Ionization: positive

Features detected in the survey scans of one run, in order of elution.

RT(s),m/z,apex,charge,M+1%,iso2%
918,577.105,3.2e1,-,-,-
918,445.126,3.0e1,-,-,-
918,137.968,1.4e1,-,-,-
918,538.148,5.3e1,-,-,-
918,551.537,1.4e1,-,-,-
918,633.600,1.2e1,-,-,-
919,270.282,3.0e1,-,-,-
919,632.616,2.5e1,-,-,-
919,588.545,2.2e1,-,-,-
919,117.960,2.0e1,-,-,-
919,224.072,1.4e1,-,-,-
919,542.211,8.7e0,-,-,-
919,538.529,2.9e1,-,-,-
919,512.524,1.8e1,-,-,-
919,592.252,1.7e1,-,-,-
919,607.582,1.3e1,-,-,-
919,285.907,6.2e0,-,-,-
920,609.602,1.8e1,-,-,-
920,583.590,1.2e1,-,-,-
920,484.490,1.5e1,-,-,-
921,526.537,2.8e1,-,-,-
921,534.499,2.7e1,-,-,-
921,313.270,4.2e1,-,-,-
921,552.543,3.0e1,-,-,-
921,286.911,2.7e1,-,-,-
921,618.588,1.9e1,-,-,-
921,140.964,1.9e1,-,-,-
922,223.987,4.7e1,-,-,-
922,102.129,2.1e1,-,-,-
922,927.231,1.9e1,-,-,-
922,525.518,1.2e1,-,-,-
922,138.978,2.7e1,-,-,-
922,604.582,2.4e1,-,-,-
922,634.630,2.3e1,-,-,-
922,676.668,1.2e1,-,-,-
922,102.511,1.1e1,-,-,-
922,109.517,9.1e0,-,-,-
922,642.589,9.1e0,-,-,-
923,245.879,4.0e1,-,-,-
923,338.343,3.8e1,-,-,-
923,165.993,3.6e1,-,-,-
923,619.596,1.3e1,-,-,-
923,640.569,1.0e1,-,-,-
923,335.313,3.3e1,-,-,-
923,114.015,2.5e1,-,-,-
923,602.566,2.0e1,-,-,-
923,523.507,1.3e1,-,-,-
923,558.519,1.3e1,-,-,-
923,605.564,1.2e1,-,-,-
923,686.639,1.1e1,-,-,-
924,154.968,1.5e1,-,-,-
924,112.966,1.1e1,-,-,-
924,521.482,1.1e1,-,-,-
924,317.280,3.0e1,-,-,-
924,928.219,1.5e1,-,-,-
925,536.509,2.8e1,-,-,-
925,562.523,2.7e1,-,-,-
925,313.913,1.9e1,-,-,-
925,486.509,1.1e1,-,-,-
925,287.908,7.0e0,-,-,-
925,576.549,2.8e1,-,-,-
925,650.669,2.4e1,-,-,-
925,466.410,1.7e1,-,-,-
925,113.968,1.5e1,-,-,-
925,137.964,1.1e1,-,-,-
926,566.552,4.1e1,1,31,-
926,592.580,3.0e1,-,-,-
926,453.779,2.7e1,-,-,-
926,662.659,1.8e1,-,-,-
926,577.533,1.5e1,-,-,-
926,561.518,1.2e1,-,-,-
926,245.888,4.1e1,-,-,-
926,540.547,2.8e1,-,-,-
926,616.568,1.9e1,-,-,-
926,117.960,1.8e1,-,-,-
926,670.625,1.4e1,-,-,-
926,182.191,1.1e1,-,-,-
927,538.538,4.6e1,-,-,-
927,510.496,2.7e1,-,-,-
927,648.649,2.1e1,-,-,-
927,619.592,1.1e1,-,-,-
927,588.545,2.4e1,-,-,-
927,103.957,1.9e1,-,-,-
927,642.601,1.6e1,-,-,-
928,608.601,3.2e1,-,-,-
928,605.591,1.7e1,-,-,-
928,137.970,1.0e1,-,-,-
928,569.584,9.1e0,-,-,-
929,704.675,1.5e1,-,-,-
929,638.656,1.5e1,-,-,-
929,522.506,3.2e1,-,-,-
929,622.621,3.2e1,-,-,-
929,548.516,2.6e1,1,58,-
929,630.587,2.3e1,-,-,-
929,453.793,2.3e1,-,-,-
929,575.534,2.0e1,-,-,-
929,595.586,1.7e1,-,-,-
929,504.456,1.3e1,-,-,-
930,620.618,4.1e1,-,-,-
930,552.542,3.7e1,-,-,-
930,110.019,2.6e1,-,-,-
930,539.532,1.8e1,-,-,-
930,600.568,1.6e1,-,-,-
930,603.581,1.6e1,-,-,-
930,606.599,3.3e1,-,-,-
931,576.546,2.7e1,-,-,-
931,506.471,2.4e1,-,-,-
931,628.573,1.5e1,-,-,-
931,101.508,2.9e1,-,-,-
931,520.500,1.9e1,-,-,-
931,185.995,1.0e1,-,-,-
931,109.523,8.9e0,-,-,-
932,223.988,5.7e1,-,-,-
932,678.699,1.7e1,-,-,-
932,113.513,1.6e1,-,-,-
932,102.089,1.4e1,-,-,-
932,813.158,1.3e1,-,-,-
932,507.481,1.2e1,-,-,-
932,149.020,7.1e0,-,-,-
932,524.511,4.3e1,-,-,-
932,536.516,3.4e1,-,-,-
932,630.603,2.4e1,-,-,-
932,640.666,1.7e1,-,-,-
932,597.624,1.0e1,-,-,-
933,101.011,2.9e1,-,-,-
933,618.599,2.6e1,-,-,-
933,453.781,2.1e1,-,-,-
933,607.606,1.8e1,-,-,-
933,137.962,1.3e1,-,-,-
933,593.281,3.2e1,-,-,-
933,562.530,3.2e1,-,-,-
933,588.554,3.1e1,-,-,-
933,624.636,2.6e1,-,-,-
933,142.988,2.6e1,-,-,-
933,535.503,1.8e1,-,-,-
934,553.542,2.8e1,-,-,-
934,676.689,1.5e1,-,-,-
935,223.992,4.6e1,-,-,-
935,606.591,2.8e1,-,-,-
935,146.980,3.2e1,-,-,-
935,602.559,2.8e1,-,-,-
935,138.977,2.4e1,-,-,-
935,582.604,2.4e1,-,-,-
935,676.678,2.2e1,-,-,-
935,551.524,1.8e1,-,-,-
935,702.698,1.0e1,-,-,-
935,703.680,1.0e1,-,-,-
935,100.064,8.6e0,-,-,-
936,384.343,5.3e1,-,-,-
936,578.559,4.8e1,-,-,-
936,604.582,3.3e1,-,-,-
936,540.551,3.1e1,-,-,-
936,549.517,1.8e1,-,-,-
936,273.176,1.6e1,-,-,-
936,413.267,1.4e1,-,-,-
936,552.550,4.4e1,-,-,-
936,616.578,3.4e1,-,-,-
936,560.525,2.5e1,-,-,-
937,594.591,3.3e1,-,-,-
937,567.568,2.2e1,-,-,-
937,633.611,1.7e1,-,-,-
937,391.286,1.1e1,-,-,-
937,109.519,8.8e0,-,-,-
937,564.546,4.6e1,-,-,-
937,101.964,1.0e1,-,-,-
937,167.990,7.1e0,-,-,-
938,407.343,2.2e1,-,-,-
938,182.196,1.8e1,-,-,-
938,693.687,9.1e0,-,-,-
938,688.670,1.9e1,-,-,-
938,429.398,1.4e1,-,-,-
938,490.411,1.0e1,-,-,-
939,576.555,4.1e1,-,-,-
939,590.565,3.9e1,-,-,-
939,634.625,3.8e1,-,-,-
939,149.023,1.2e1,-,-,-
939,613.646,1.2e1,-,-,-
939,158.960,1.1e1,-,-,-
939,125.972,7.1e0,-,-,-
939,592.573,3.8e1,-,-,-
939,636.639,3.7e1,-,-,-
939,650.658,2.6e1,-,-,-
939,645.625,1.3e1,-,-,-
939,156.994,1.2e1,-,-,-
940,658.612,2.5e1,-,-,-
940,100.957,1.5e1,-,-,-
940,111.977,9.8e0,-,-,-
940,566.559,4.9e1,-,-,-
940,610.619,3.6e1,-,-,-
940,602.571,2.5e1,-,-,-
940,141.957,2.5e1,-,-,-
940,551.537,2.4e1,-,-,-
940,676.660,2.0e1,-,-,-
940,623.635,1.9e1,-,-,-
940,654.572,1.3e1,-,-,-
941,580.584,4.8e1,-,-,-
941,588.543,3.4e1,-,-,-
941,715.188,2.7e1,-,-,-
941,542.548,1.6e1,-,-,-
941,560.533,1.5e1,-,-,-
